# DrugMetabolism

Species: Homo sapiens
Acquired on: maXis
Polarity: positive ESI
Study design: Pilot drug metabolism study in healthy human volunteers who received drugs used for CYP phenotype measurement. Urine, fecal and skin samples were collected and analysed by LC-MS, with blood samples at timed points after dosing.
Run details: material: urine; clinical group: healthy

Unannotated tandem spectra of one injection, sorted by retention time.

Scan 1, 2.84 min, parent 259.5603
85.0240; 71.7
85.0636; 7.7
99.0022; 11.5
101.0187; 8.2
103.0292; 7.3
113.0202; 100.0
114.0251; 10.2
117.0166; 7.5
131.0315; 10.6
141.0166; 11.0
145.0811; 8.6
159.0277; 44.1
201.0568; 7.3
221.0598; 8.2
236.0807; 12.8
247.0681; 11.9
252.0468; 9.9
256.0402; 10.8

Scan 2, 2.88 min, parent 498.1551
177.0538; 3.7
179.0823; 2.5
196.0399; 2.7
233.1048; 4.8
261.0985; 6.8
265.1448; 3.6
286.1854; 2.3
287.0831; 1.8
288.0825; 2.3
289.2181; 2.0
302.1082; 5.7
303.1981; 3.5
306.1021; 2.2
318.1196; 100.0
319.1246; 19.6
326.0873; 10.1
464.1736; 9.9
498.1571; 11.8

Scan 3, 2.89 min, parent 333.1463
120.0770; 2.2
136.0735; 2.2
149.0569; 2.4
150.0888; 11.5
151.0961; 5.5
152.0876; 12.3
153.0883; 1.0
166.0302; 1.4
168.1004; 2.7
182.0620; 36.5
183.0633; 3.7
184.0587; 1.8
255.1606; 0.8
299.1592; 1.8
300.1675; 8.6
301.1693; 1.8
331.2303; 2.1
333.1466; 100.0

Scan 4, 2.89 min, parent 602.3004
126.0560; 7.3
133.0972; 6.3
138.0522; 13.7
139.0559; 4.1
144.0611; 9.6
168.0611; 21.5
186.0755; 26.2
204.0850; 100.0
205.0888; 10.2
222.0944; 17.0
271.2087; 4.1
283.2478; 13.8
299.1232; 3.7
313.2180; 10.7
314.2147; 9.3
331.2287; 26.3
332.2319; 10.1
349.2419; 13.5

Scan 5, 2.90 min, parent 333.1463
120.0777; 2.0
136.0717; 0.9
149.0587; 2.2
150.0894; 8.5
151.0957; 4.3
152.0878; 7.3
166.0288; 0.6
168.1005; 2.8
182.0618; 23.9
183.0642; 2.5
184.0589; 1.1
291.1174; 0.5
299.1560; 1.0
300.1663; 6.3
301.1708; 1.6
331.1310; 0.7
331.2264; 1.7
333.1463; 100.0

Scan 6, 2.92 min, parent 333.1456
120.0782; 1.7
136.0729; 1.2
149.0573; 6.8
150.0619; 1.3
150.0892; 8.8
151.0972; 3.4
152.0870; 7.0
166.0301; 0.7
168.0996; 3.1
182.0620; 21.1
183.0635; 2.6
184.0597; 1.7
291.1195; 0.8
300.1683; 5.0
301.1694; 1.4
331.1318; 1.3
331.2307; 2.4
333.1457; 100.0

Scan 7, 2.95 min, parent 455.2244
86.0922; 1.2
278.1747; 100.0
279.1812; 23.2
280.1902; 4.1
414.3070; 1.3
455.2243; 13.8

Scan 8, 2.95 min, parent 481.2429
97.0577; 4.0
113.0186; 4.0
251.1796; 4.9
267.1679; 5.9
269.1882; 40.2
270.1923; 9.7
271.2024; 7.3
285.1831; 5.5
287.2003; 26.0
288.1469; 7.2
288.2054; 6.8
303.1951; 15.1
305.0526; 4.0
305.2116; 100.0
306.2140; 18.7
307.2131; 4.7
479.2305; 48.6
481.2410; 14.2

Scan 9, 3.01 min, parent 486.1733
94.0602; 2.5
98.9807; 2.4
149.0671; 2.4
187.1447; 2.6
203.0685; 6.0
247.0951; 2.7
256.2130; 2.5
288.1595; 8.8
290.1695; 2.5
292.1962; 3.1
310.1422; 100.0
311.1431; 17.7
312.1384; 3.0
312.1611; 2.9
328.1513; 13.2
329.1513; 2.8
431.2987; 3.0
486.1726; 26.9

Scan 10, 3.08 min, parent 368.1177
143.0465; 6.1
149.0607; 6.1
171.0480; 6.9
175.0738; 15.2
203.0692; 37.5
204.0773; 11.3
220.9402; 5.5
269.1289; 5.7
283.0163; 6.3
283.0887; 6.9
285.1395; 6.7
286.1505; 8.3
288.1572; 100.0
288.1987; 7.3
289.1600; 12.8
317.1909; 6.9
366.2038; 7.7
368.1182; 83.4

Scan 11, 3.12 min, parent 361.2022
105.0659; 7.8
111.0320; 9.1
118.0844; 6.5
122.0182; 11.0
155.0915; 8.6
163.0722; 15.4
169.1160; 7.0
203.1017; 6.8
217.1588; 7.8
239.1309; 9.9
250.0875; 9.1
274.0440; 7.6
297.2259; 8.9
299.1608; 9.7
308.0169; 7.3
313.1397; 12.8
359.2531; 9.4
361.2006; 100.0

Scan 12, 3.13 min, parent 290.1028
85.0205; 2.1
115.0527; 2.3
133.0963; 1.1
143.0459; 3.9
171.0427; 5.4
173.0587; 3.4
201.0540; 100.0
202.0565; 11.2
214.1293; 1.2
215.1388; 1.8
229.1402; 3.1
230.0797; 1.2
235.1644; 1.3
271.2047; 2.0
272.0883; 1.6
275.1364; 1.5
288.1962; 14.5
290.1054; 6.0

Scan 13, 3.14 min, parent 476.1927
84.0732; 2.3
112.0715; 10.1
141.0140; 2.7
164.1026; 4.2
165.1097; 2.5
169.0623; 8.8
187.0741; 8.2
197.0575; 4.6
201.0479; 3.0
215.0695; 34.0
216.0662; 4.9
282.2401; 1.9
283.2603; 2.7
300.1605; 100.0
301.1607; 18.7
302.1695; 4.3
356.3008; 2.0
476.1943; 51.1

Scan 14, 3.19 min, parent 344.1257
81.0667; 6.8
108.0865; 7.1
123.1141; 8.9
134.0450; 7.3
149.0698; 6.8
152.0651; 24.9
163.0732; 28.5
170.0802; 28.5
198.0730; 28.9
211.1408; 8.9
245.0869; 8.7
245.1680; 8.9
251.1162; 8.0
265.1778; 7.1
291.1943; 9.2
323.6660; 7.1
342.0897; 52.2
344.1229; 100.0

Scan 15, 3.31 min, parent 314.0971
85.0232; 8.5
86.0282; 1.4
149.0584; 13.0
153.1249; 1.3
157.0458; 4.6
171.1359; 2.4
227.1174; 1.5
253.1454; 5.5
255.1117; 8.0
255.1553; 7.6
256.1204; 2.0
257.2252; 1.5
280.1045; 2.4
281.1181; 5.7
299.0593; 1.4
312.1356; 1.8
312.2166; 5.2
314.0960; 100.0

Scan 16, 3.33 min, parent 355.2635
85.0232; 23.5
135.1148; 44.7
144.0951; 16.2
147.1152; 33.0
153.1280; 50.3
155.0946; 15.1
173.1274; 17.9
189.1555; 16.2
207.1344; 30.7
214.9718; 31.3
232.1114; 17.9
249.1951; 22.4
289.2319; 21.2
293.0676; 16.2
297.1675; 22.4
321.2571; 17.9
333.1527; 22.9
355.2647; 100.0

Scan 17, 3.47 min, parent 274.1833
81.0665; 17.0
107.0826; 15.4
115.0474; 14.9
133.0993; 30.6
135.1121; 33.0
137.1296; 100.0
138.1385; 13.0
145.0992; 13.0
147.1138; 30.1
159.1146; 22.1
161.1285; 59.6
179.1396; 69.7
197.1524; 29.0
255.2094; 53.2
257.1573; 49.7
258.1530; 12.8
271.1167; 13.3
274.1808; 13.6

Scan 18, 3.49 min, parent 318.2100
85.0245; 10.2
89.0539; 7.3
94.0276; 39.4
95.0300; 7.3
144.9899; 6.4
145.1001; 7.3
149.0406; 6.8
165.9606; 10.9
232.9895; 7.7
235.0417; 10.5
256.9939; 14.1
257.1740; 9.6
258.1939; 12.1
274.1865; 7.5
281.1736; 7.7
303.1585; 9.1
316.2484; 100.0
318.2054; 8.2

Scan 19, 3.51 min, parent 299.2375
97.0609; 9.6
167.1422; 11.0
173.1345; 21.3
175.1402; 9.0
187.1544; 11.3
199.1475; 14.3
201.1641; 10.0
215.0688; 12.0
225.1582; 9.3
231.1723; 10.0
241.1939; 13.0
255.2154; 25.9
257.2395; 9.3
281.2262; 54.5
282.2224; 11.3
283.1738; 15.9
283.2637; 9.6
299.2383; 100.0

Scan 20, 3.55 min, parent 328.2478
85.0236; 21.9
131.0886; 4.4
149.1294; 3.8
186.1477; 4.6
187.1199; 4.6
195.0559; 4.8
226.0580; 3.8
237.0859; 4.3
255.1797; 5.3
259.1162; 5.1
269.1772; 11.8
275.2003; 4.3
292.1433; 5.3
298.1346; 12.7
301.0539; 6.9
310.0655; 35.4
311.0709; 30.9
328.2510; 100.0

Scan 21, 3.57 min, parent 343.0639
144.9509; 4.9
163.0708; 7.6
166.9888; 6.0
222.1909; 4.5
254.1503; 6.8
269.0103; 4.3
274.0391; 10.5
280.1676; 4.3
281.0647; 4.3
284.2183; 5.2
284.8720; 5.2
294.0337; 4.7
313.0069; 4.9
315.0596; 7.4
327.0623; 4.9
341.1275; 4.9
341.1843; 4.7
343.0661; 100.0

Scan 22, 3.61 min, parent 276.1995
93.0634; 4.4
97.0610; 6.6
111.0771; 11.2
111.1061; 5.1
129.1496; 4.1
139.1414; 4.1
156.9424; 5.1
163.1461; 32.7
171.1192; 4.6
181.1587; 33.8
184.0471; 5.1
194.9883; 4.3
199.1678; 17.8
200.1731; 9.8
215.1780; 4.6
259.1735; 100.0
260.1849; 13.3
261.1693; 6.0

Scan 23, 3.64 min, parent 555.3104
123.1078; 5.8
175.1298; 7.5
273.1850; 6.0
333.2041; 16.1
341.3080; 6.7
343.2704; 6.7
357.2844; 15.7
358.2949; 9.0
380.3254; 8.0
401.1190; 8.2
417.8852; 7.7
456.2403; 6.5
496.8665; 5.2
511.2179; 5.2
537.0228; 5.8
540.3190; 6.7
553.2726; 5.4
555.3138; 100.0

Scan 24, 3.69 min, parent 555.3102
130.0838; 1.4
131.0837; 0.8
144.0978; 1.0
164.0366; 1.4
183.0604; 0.9
189.1622; 0.8
203.1777; 0.9
235.1034; 0.6
268.1572; 0.7
274.1193; 1.0
301.2522; 1.0
333.1999; 3.3
334.2120; 0.7
378.2634; 2.1
495.1926; 0.7
513.3007; 0.6
552.7355; 0.7
555.3109; 100.0

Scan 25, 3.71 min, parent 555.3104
83.0154; 1.6
119.0792; 1.2
130.0867; 2.2
164.0345; 2.5
189.1605; 1.5
203.1839; 1.4
231.1693; 1.6
275.2006; 1.1
330.9016; 1.2
333.2046; 5.7
337.1345; 1.2
343.2983; 2.0
359.2944; 1.3
372.7924; 1.3
378.2651; 1.8
406.7837; 1.2
510.2796; 1.3
555.3090; 100.0

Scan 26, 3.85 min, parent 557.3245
191.1839; 4.3
194.1938; 3.9
229.1899; 4.3
283.2404; 4.9
285.2618; 4.6
323.1863; 4.2
330.0000; 3.8
335.2172; 8.7
337.1987; 3.5
344.1119; 3.6
437.2048; 3.5
463.0112; 5.1
502.2453; 4.8
516.0847; 4.6
539.1159; 5.3
543.2866; 3.9
555.3002; 6.9
557.3313; 100.0

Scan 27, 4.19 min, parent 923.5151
141.0171; 6.2
177.0379; 7.4
199.0290; 10.6
210.0067; 8.1
257.2047; 6.2
258.2214; 7.2
367.1882; 10.2
473.2514; 100.0
474.2572; 39.3
613.8834; 7.4
622.1289; 6.0
639.1716; 5.3
706.8631; 6.0
841.0606; 6.5
876.9894; 5.8
882.5166; 7.4
919.0369; 6.2
923.5197; 10.2

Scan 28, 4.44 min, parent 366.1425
98.9820; 91.3
215.0005; 100.0
305.2495; 82.6
306.9106; 69.6
347.9720; 95.7
353.1289; 100.0

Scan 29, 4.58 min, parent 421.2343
83.0162; 8.6
132.9767; 6.4
141.0825; 7.0
146.9786; 7.6
221.0611; 10.1
239.1089; 6.4
244.8991; 8.9
251.1454; 8.0
294.8345; 5.8
302.9612; 6.1
308.0255; 8.0
321.1472; 11.3
333.0786; 6.4
336.8838; 8.9
368.9847; 7.6
388.0495; 8.9
419.2005; 9.2
421.2360; 100.0

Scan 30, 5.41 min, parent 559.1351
111.0757; 6.0
141.1305; 4.7
223.0620; 7.4
225.0609; 7.4
251.1192; 5.3
253.1919; 4.9
259.1420; 4.7
281.0478; 7.4
286.0045; 4.7
356.0640; 6.7
357.0656; 11.6
371.1057; 9.3
371.1446; 6.0
373.1025; 23.2
374.0986; 8.6
500.8660; 4.7
538.5321; 5.8
559.1287; 100.0
